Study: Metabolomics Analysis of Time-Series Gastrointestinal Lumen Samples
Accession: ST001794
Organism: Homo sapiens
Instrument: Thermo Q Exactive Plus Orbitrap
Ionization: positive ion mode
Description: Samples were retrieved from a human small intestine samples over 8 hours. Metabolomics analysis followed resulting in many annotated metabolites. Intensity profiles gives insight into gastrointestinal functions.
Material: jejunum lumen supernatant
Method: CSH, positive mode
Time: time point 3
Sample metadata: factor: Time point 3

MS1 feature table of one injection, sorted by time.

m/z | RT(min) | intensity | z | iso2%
246.171 | 0.46 | 1.8e5 | - | -
577.338 | 0.46 | 1.7e5 | - | -
274.214 | 0.46 | 1.6e5 | - | -
304.177 | 0.46 | 1.6e5 | - | -
595.348 | 0.46 | 1.5e5 | - | -
563.360 | 0.46 | 1.5e5 | - | -
561.340 | 0.46 | 1.5e5 | - | -
245.187 | 0.46 | 1.4e5 | - | -
274.166 | 0.46 | 1.4e5 | - | -
593.333 | 0.46 | 1.4e5 | - | -
316.213 | 0.46 | 1.2e5 | - | -
300.182 | 0.46 | 1.0e5 | - | -
325.250 | 0.47 | 4.8e5 | 1 | -
198.150 | 0.47 | 4.1e5 | - | -
270.219 | 0.47 | 3.8e5 | - | -
330.229 | 0.47 | 3.8e5 | - | -
230.176 | 0.47 | 3.7e5 | - | -
355.128 | 0.47 | 3.4e5 | - | -
336.239 | 0.47 | 3.4e5 | - | -
289.119 | 0.47 | 3.2e5 | - | -
467.283 | 0.47 | 3.1e5 | - | -
352.234 | 0.47 | 2.2e5 | - | -
123.081 | 0.47 | 2.2e5 | - | -
259.203 | 0.47 | 2.1e5 | - | -
515.318 | 0.47 | 1.7e5 | - | -
434.782 | 0.47 | 1.4e5 | - | -
294.192 | 0.47 | 1.3e5 | - | -
153.092 | 0.47 | 1.3e5 | - | -
242.176 | 0.47 | 1.3e5 | - | -
238.143 | 0.47 | 1.2e5 | - | -
211.134 | 0.47 | 1.2e5 | - | -
170.155 | 0.47 | 1.2e5 | - | -
244.155 | 0.47 | 1.1e5 | - | -
761.342 | 0.47 | 7.1e5 | 1 | -
288.218 | 0.47 | 5.9e5 | - | -
251.186 | 0.47 | 5.3e5 | - | -
499.322 | 0.47 | 5.1e5 | - | -
300.218 | 0.47 | 5.1e5 | - | -
349.141 | 0.47 | 5.0e5 | - | -
343.166 | 0.47 | 5.0e5 | - | -
1021.587 | 0.47 | 4.7e5 | 1 | -
236.169 | 0.47 | 4.7e5 | - | -
331.166 | 0.47 | 4.5e5 | - | -
520.332 | 0.47 | 4.0e5 | - | -
216.160 | 0.47 | 3.4e5 | - | -
316.119 | 0.47 | 3.4e5 | - | -
538.253 | 0.47 | 3.3e5 | - | -
318.192 | 0.47 | 3.1e5 | - | -
129.331 | 0.47 | 3.0e5 | - | -
397.271 | 0.47 | 2.7e5 | - | -
304.213 | 0.47 | 2.1e5 | - | -
129.334 | 0.47 | 1.9e5 | - | -
350.219 | 0.47 | 1.9e5 | - | -
759.326 | 0.47 | 1.8e5 | - | -
376.235 | 0.47 | 1.7e5 | - | -
760.331 | 0.47 | 1.7e5 | - | -
290.197 | 0.47 | 1.6e5 | - | -
332.244 | 0.47 | 1.6e5 | - | -
612.258 | 0.47 | 1.6e5 | - | -
262.166 | 0.47 | 1.5e5 | - | -
181.123 | 0.47 | 1.4e5 | - | -
332.208 | 0.47 | 1.3e5 | - | -
292.213 | 0.47 | 1.2e5 | - | -
137.097 | 0.47 | 1.2e5 | - | -
165.092 | 0.47 | 1.1e5 | - | -
360.239 | 0.47 | 1.0e5 | - | -
214.064 | 0.47 | 1.0e5 | - | -
200.165 | 0.48 | 7.4e5 | - | -
312.218 | 0.48 | 6.8e5 | - | -
214.032 | 0.48 | 4.3e5 | - | -
378.203 | 0.48 | 4.2e5 | - | -
569.335 | 0.48 | 3.8e5 | - | -
212.166 | 0.48 | 3.6e5 | - | -
562.363 | 0.48 | 3.4e5 | - | -
567.347 | 0.48 | 2.5e5 | - | -
382.245 | 0.48 | 2.5e5 | - | -
245.223 | 0.48 | 2.5e5 | - | -
346.224 | 0.48 | 2.3e5 | - | -
478.302 | 0.48 | 2.2e5 | - | -
606.241 | 0.48 | 2.1e5 | - | -
590.423 | 0.48 | 1.9e5 | - | -
591.317 | 0.48 | 1.5e5 | - | -
276.182 | 0.48 | 1.4e5 | - | -
214.068 | 0.48 | 1.2e5 | - | -
171.102 | 0.48 | 1.1e5 | - | -
306.192 | 0.49 | 6.7e5 | - | -
271.155 | 0.49 | 6.3e5 | - | -
283.109 | 0.49 | 4.7e5 | - | -
320.208 | 0.49 | 4.0e5 | - | -
731.331 | 0.49 | 3.6e5 | 1 | -
645.294 | 0.49 | 3.1e5 | - | -
345.128 | 0.49 | 2.7e5 | - | -
149.060 | 0.49 | 2.4e5 | - | -
227.165 | 0.49 | 2.3e5 | - | -
311.148 | 0.49 | 2.2e5 | - | -
125.074 | 0.49 | 2.2e5 | - | -
229.144 | 0.49 | 2.0e5 | - | -
318.229 | 0.49 | 1.7e5 | - | -
172.207 | 0.49 | 1.6e5 | - | -
290.234 | 0.49 | 1.5e5 | - | -
348.239 | 0.49 | 1.5e5 | - | -
125.077 | 0.49 | 1.5e5 | - | -
397.308 | 0.49 | 1.2e5 | - | -
201.160 | 0.49 | 1.2e5 | - | -
404.266 | 0.49 | 1.1e5 | - | -
224.186 | 0.50 | 6.9e5 | - | -
495.381 | 0.50 | 4.8e5 | - | -
558.348 | 0.50 | 4.8e5 | - | -
540.337 | 0.50 | 4.3e5 | - | -
252.218 | 0.50 | 4.3e5 | - | -
522.326 | 0.50 | 4.2e5 | - | -
661.289 | 0.50 | 3.7e5 | 1 | -
391.199 | 0.50 | 3.6e5 | - | -
504.316 | 0.50 | 2.7e5 | - | -
208.170 | 0.50 | 2.7e5 | - | -
408.214 | 0.50 | 1.9e5 | - | -
344.244 | 0.50 | 1.5e5 | - | -
225.149 | 0.50 | 1.3e5 | - | -
398.292 | 0.50 | 1.3e5 | - | -
209.155 | 0.50 | 1.3e5 | - | -
420.262 | 0.50 | 1.0e5 | - | -
180.175 | 0.51 | 5.1e5 | - | -
214.149 | 0.51 | 4.8e5 | - | -
331.130 | 0.51 | 4.0e5 | - | -
329.151 | 0.51 | 3.6e5 | - | -
402.287 | 0.51 | 3.3e5 | - | -
334.187 | 0.51 | 2.7e5 | - | -
362.219 | 0.51 | 2.7e5 | - | -
345.146 | 0.51 | 2.6e5 | - | -
326.234 | 0.51 | 2.5e5 | - | -
937.616 | 0.51 | 2.5e5 | - | -
299.140 | 0.51 | 1.8e5 | - | -
164.137 | 0.51 | 1.2e5 | - | -
280.228 | 0.51 | 5.6e5 | - | -
504.269 | 0.51 | 5.5e5 | - | -
214.181 | 0.51 | 5.3e5 | - | -
497.361 | 0.51 | 4.0e5 | - | -
553.424 | 0.51 | 3.6e5 | - | -
308.208 | 0.51 | 3.4e5 | - | -
214.030 | 0.51 | 3.1e5 | - | -
337.254 | 0.51 | 2.6e5 | - | -
599.289 | 0.51 | 2.1e5 | - | -
259.239 | 0.51 | 1.8e5 | - | -
317.151 | 0.51 | 1.7e5 | - | -
510.282 | 0.52 | 6.1e5 | 1 | -
795.288 | 0.52 | 2.7e5 | - | -
572.253 | 0.52 | 2.4e5 | - | -
201.113 | 0.52 | 1.8e5 | - | -
224.129 | 0.52 | 1.6e5 | - | -
282.205 | 0.52 | 1.6e5 | - | -
267.160 | 0.52 | 1.4e5 | - | -
195.139 | 0.52 | 1.3e5 | - | -
773.306 | 0.53 | 5.9e5 | 1 | -
348.276 | 0.53 | 5.8e5 | 1 | -
123.117 | 0.53 | 5.3e5 | - | -
233.191 | 0.53 | 4.8e5 | - | -
446.313 | 0.53 | 3.2e5 | - | -
320.245 | 0.53 | 3.0e5 | - | -
350.219 | 0.53 | 2.9e5 | - | -
322.187 | 0.53 | 2.8e5 | - | -
332.198 | 0.53 | 2.7e5 | - | -
278.161 | 0.53 | 2.1e5 | - | -
386.292 | 0.53 | 1.2e5 | - | -
294.244 | 0.53 | 1.0e5 | - | -
474.344 | 0.53 | 7.2e5 | 1 | -
264.233 | 0.53 | 6.1e5 | - | -
364.234 | 0.53 | 5.3e5 | - | -
472.306 | 0.53 | 2.9e5 | - | -
336.203 | 0.53 | 2.0e5 | - | -
400.307 | 0.53 | 1.9e5 | - | -
242.122 | 0.53 | 1.8e5 | - | -
341.158 | 0.53 | 1.6e5 | - | -
301.165 | 0.53 | 1.5e5 | - | -
376.271 | 0.54 | 7.5e5 | 1 | -
470.289 | 0.54 | 2.8e5 | 1 | -
353.195 | 0.54 | 2.3e5 | - | -
493.366 | 0.54 | 1.3e5 | - | -
397.125 | 0.55 | 2.9e5 | - | -
481.300 | 0.55 | 2.7e5 | - | -
246.244 | 0.55 | 1.0e5 | - | -
212.021 | 0.56 | 7.4e5 | - | -
389.172 | 0.56 | 5.2e5 | 1 | -
211.170 | 0.56 | 5.1e5 | - | -
506.293 | 0.56 | 4.9e5 | - | -
193.160 | 0.56 | 4.3e5 | 1 | -
175.149 | 0.56 | 4.1e5 | - | -
783.324 | 0.56 | 3.6e5 | 1 | -
528.275 | 0.56 | 2.8e5 | - | -
361.177 | 0.56 | 2.2e5 | - | -
338.219 | 0.56 | 1.7e5 | - | -
196.181 | 0.56 | 1.5e5 | - | -
360.276 | 0.56 | 1.5e5 | - | -
315.302 | 0.56 | 1.3e5 | - | -
272.234 | 0.56 | 1.3e5 | - | -
329.318 | 0.56 | 1.2e5 | - | -
611.289 | 0.56 | 1.2e5 | - | -
198.197 | 0.56 | 1.1e5 | - | -
320.208 | 0.57 | 2.0e5 | - | -
315.163 | 0.57 | 1.4e5 | - | -
436.344 | 0.57 | 1.4e5 | - | -
215.128 | 0.57 | 1.2e5 | - | -
163.076 | 0.57 | 1.2e5 | - | -
292.177 | 0.57 | 4.6e5 | - | -
288.923 | 0.57 | 2.8e5 | - | -
220.935 | 0.57 | 2.0e5 | - | -
257.223 | 0.57 | 1.6e5 | - | -
261.111 | 0.57 | 1.1e5 | - | -
282.906 | 0.57 | 9.9e4 | - | -
125.987 | 0.58 | 2.7e5 | - | -
146.981 | 0.58 | 1.9e5 | - | -
298.185 | 0.58 | 1.8e5 | - | -
465.334 | 0.58 | 1.6e5 | - | -
380.266 | 0.58 | 1.1e5 | - | -
220.052 | 0.58 | 1.1e5 | - | -
135.102 | 0.59 | 6.0e5 | - | -
599.289 | 0.59 | 4.7e5 | 1 | -
627.283 | 0.59 | 2.7e5 | - | -
506.332 | 0.59 | 2.5e5 | - | -
198.178 | 0.59 | 2.4e5 | - | -
460.271 | 0.59 | 1.9e5 | - | -
474.288 | 0.59 | 1.7e5 | - | -
488.302 | 0.59 | 1.6e5 | - | -
372.276 | 0.59 | 1.2e5 | - | -
366.265 | 0.60 | 7.7e5 | 1 | -
330.265 | 0.60 | 7.5e5 | 1 | -
480.334 | 0.60 | 5.3e5 | - | -
272.223 | 0.60 | 2.8e5 | - | -
254.213 | 0.60 | 2.8e5 | - | -
523.412 | 0.60 | 2.6e5 | - | -
754.193 | 0.60 | 2.4e5 | 1 | 57
643.314 | 0.60 | 2.3e5 | 1 | -
296.259 | 0.60 | 2.1e5 | - | -
699.304 | 0.60 | 1.7e5 | - | -
123.843 | 0.60 | 1.6e5 | - | -
418.281 | 0.60 | 1.4e5 | - | -
123.846 | 0.60 | 1.3e5 | - | -
470.290 | 0.60 | 1.3e5 | - | -
645.294 | 0.60 | 1.1e5 | - | -
409.164 | 0.60 | 1.1e5 | - | -
481.365 | 0.60 | 6.9e5 | 1 | -
916.666 | 0.60 | 6.1e5 | - | -
551.444 | 0.60 | 5.9e5 | - | -
354.265 | 0.60 | 5.8e5 | 1 | -
339.269 | 0.60 | 5.6e5 | 1 | -
759.327 | 0.60 | 5.3e5 | 1 | -
508.376 | 0.60 | 5.3e5 | 1 | -
449.339 | 0.60 | 5.0e5 | - | -
537.428 | 0.60 | 4.9e5 | - | -
938.591 | 0.60 | 4.0e5 | - | -
929.603 | 0.60 | 3.9e5 | - | -
919.114 | 0.60 | 3.9e5 | 2 | -
493.365 | 0.60 | 2.8e5 | - | -
694.456 | 0.60 | 2.0e5 | - | -
552.332 | 0.60 | 1.9e5 | - | -
243.124 | 0.60 | 1.7e5 | - | -
381.313 | 0.60 | 1.6e5 | - | -
192.139 | 0.61 | 7.3e5 | - | -
959.568 | 0.61 | 3.1e5 | 1 | -
214.109 | 0.61 | 2.3e5 | - | -
940.594 | 0.61 | 1.8e5 | - | -
332.208 | 0.62 | 6.7e5 | - | -
287.150 | 0.62 | 3.4e5 | - | -
346.260 | 0.62 | 2.9e5 | - | -
260.151 | 0.62 | 2.1e5 | - | -
624.246 | 0.62 | 1.7e5 | - | -
562.275 | 0.62 | 1.4e5 | - | -
376.234 | 0.62 | 1.3e5 | - | -
494.287 | 0.62 | 6.5e5 | 1 | -
556.258 | 0.62 | 3.7e5 | 1 | -
965.585 | 0.62 | 1.2e5 | - | -
709.310 | 0.63 | 5.5e5 | 1 | -
488.270 | 0.63 | 5.2e5 | 1 | -
219.139 | 0.63 | 2.1e5 | - | -
240.233 | 0.63 | 2.0e5 | - | -
538.431 | 0.63 | 1.8e5 | - | -
318.229 | 0.63 | 1.6e5 | - | -
214.068 | 0.63 | 1.4e5 | - | -
283.191 | 0.63 | 1.2e5 | - | -
518.371 | 0.63 | 1.1e5 | - | -
943.603 | 0.64 | 7.8e5 | 1 | -
937.588 | 0.64 | 6.7e5 | 1 | -
510.321 | 0.64 | 5.8e5 | - | -
313.156 | 0.64 | 5.6e5 | 1 | -
693.279 | 0.64 | 3.7e5 | - | -
430.318 | 0.64 | 3.5e5 | - | -
762.472 | 0.64 | 3.5e5 | - | -
612.294 | 0.64 | 3.3e5 | - | -
474.344 | 0.64 | 3.2e5 | 1 | -
552.447 | 0.64 | 2.4e5 | - | -
230.401 | 0.64 | 2.2e5 | - | -
403.322 | 0.64 | 1.7e5 | - | -
661.289 | 0.64 | 1.6e5 | - | -
230.408 | 0.64 | 1.2e5 | - | -
499.209 | 0.65 | 4.8e5 | 1 | -
214.034 | 0.65 | 4.7e5 | - | -
512.337 | 0.65 | 3.0e5 | - | -
484.401 | 0.65 | 2.4e5 | - | -
329.006 | 0.65 | 1.5e5 | - | -
214.146 | 0.65 | 4.2e5 | - | -
729.316 | 0.65 | 2.8e5 | - | -
214.110 | 0.65 | 2.3e5 | - | -
300.146 | 0.66 | 4.0e5 | - | -
462.263 | 0.66 | 2.3e5 | - | -
288.200 | 0.66 | 1.7e5 | - | -
417.338 | 0.66 | 1.5e5 | - | -
396.276 | 0.66 | 1.5e5 | - | -
272.259 | 0.67 | 7.4e5 | - | -
311.127 | 0.67 | 2.5e5 | - | -
404.302 | 0.67 | 1.6e5 | - | -
508.365 | 0.68 | 2.1e5 | - | -
364.235 | 0.68 | 1.6e5 | - | -
390.265 | 0.68 | 1.4e5 | - | -
214.117 | 0.68 | 1.0e5 | - | -
419.242 | 0.68 | 4.6e5 | - | -
442.318 | 0.68 | 4.6e5 | 1 | -
144.983 | 0.68 | 4.2e5 | - | -
414.286 | 0.68 | 2.3e5 | 1 | -
341.198 | 0.68 | 1.7e5 | - | -
318.192 | 0.68 | 1.2e5 | - | -
410.292 | 0.69 | 7.2e5 | 1 | -
460.271 | 0.69 | 2.8e5 | - | -
415.318 | 0.69 | 1.9e5 | - | -
677.284 | 0.69 | 1.7e5 | 1 | -
470.386 | 0.70 | 4.3e5 | 1 | -
465.305 | 0.70 | 3.1e5 | - | -
172.170 | 0.70 | 2.9e5 | - | -
343.133 | 0.70 | 2.2e5 | - | -
256.228 | 0.70 | 1.9e5 | - | -
258.099 | 0.70 | 1.6e5 | - | -
412.307 | 0.70 | 1.3e5 | - | -
484.365 | 0.71 | 4.7e5 | - | -
374.307 | 0.71 | 2.5e5 | - | -
196.181 | 0.71 | 1.5e5 | - | -
318.301 | 0.71 | 1.4e5 | - | -
214.113 | 0.71 | 1.3e5 | - | -
301.286 | 0.71 | 7.5e5 | - | -
285.291 | 0.71 | 4.5e5 | - | -
437.375 | 0.71 | 3.8e5 | 1 | -
288.923 | 0.71 | 3.5e5 | - | -
392.317 | 0.71 | 3.5e5 | - | -
329.187 | 0.71 | 1.4e5 | - | -
392.302 | 0.71 | 1.3e5 | - | -
209.155 | 0.71 | 1.3e5 | - | -
356.911 | 0.71 | 1.1e5 | - | -
611.289 | 0.72 | 6.6e5 | 1 | -
290.270 | 0.72 | 1.1e5 | - | -
143.155 | 0.72 | 1.0e5 | - | -
363.263 | 0.73 | 6.8e5 | - | -
216.196 | 0.73 | 4.4e5 | - | -
414.370 | 0.73 | 3.9e5 | - | -
385.319 | 0.73 | 3.1e5 | - | -
446.328 | 0.74 | 7.7e5 | 1 | -
269.166 | 0.74 | 7.2e5 | - | -
307.156 | 0.74 | 4.1e5 | - | -
553.182 | 0.74 | 9.9e4 | - | -
149.060 | 0.75 | 5.7e5 | - | -
376.177 | 0.75 | 4.6e5 | - | -
302.234 | 0.75 | 1.5e5 | - | -
315.124 | 0.75 | 1.2e5 | - | -
360.182 | 0.75 | 5.4e5 | - | -
392.280 | 0.75 | 5.3e5 | - | -
237.186 | 0.75 | 4.2e5 | 1 | -
227.201 | 0.75 | 4.0e5 | - | -
464.339 | 0.75 | 3.8e5 | - | -
693.279 | 0.75 | 3.5e5 | 1 | -
357.148 | 0.75 | 3.0e5 | - | -
430.318 | 0.75 | 2.1e5 | - | -
282.244 | 0.75 | 1.9e5 | - | -
219.175 | 0.75 | 1.4e5 | - | -
313.156 | 0.75 | 1.2e5 | - | -
675.269 | 0.75 | 1.1e5 | - | -
490.293 | 0.76 | 7.4e5 | - | -
510.321 | 0.76 | 5.4e5 | - | -
540.309 | 0.76 | 5.3e5 | - | -
420.333 | 0.76 | 3.2e5 | - | -
280.265 | 0.76 | 2.9e5 | - | -
272.259 | 0.76 | 2.7e5 | - | -
627.283 | 0.76 | 2.5e5 | 1 | -
350.255 | 0.76 | 2.5e5 | - | -
297.243 | 0.76 | 2.4e5 | - | -
302.141 | 0.76 | 2.4e5 | - | -
343.333 | 0.76 | 2.3e5 | - | -
643.278 | 0.76 | 1.6e5 | - | -
337.236 | 0.76 | 1.5e5 | - | -
342.266 | 0.76 | 1.5e5 | - | -
276.200 | 0.76 | 1.4e5 | - | -
609.273 | 0.76 | 1.3e5 | - | -
135.102 | 0.77 | 5.9e5 | - | -
304.180 | 0.77 | 1.1e5 | - | -
302.306 | 0.77 | 1.0e5 | - | -
219.196 | 0.77 | 1.0e5 | - | -
214.146 | 0.78 | 4.0e5 | - | -
214.031 | 0.78 | 3.9e5 | - | -
278.894 | 0.79 | 1.7e5 | - | -
167.013 | 0.79 | 1.5e5 | - | -
226.952 | 0.79 | 1.4e5 | - | -
152.948 | 0.79 | 1.1e5 | - | -
356.911 | 0.80 | 1.5e5 | - | -
220.935 | 0.81 | 2.9e5 | - | -
282.906 | 0.81 | 1.2e5 | - | -
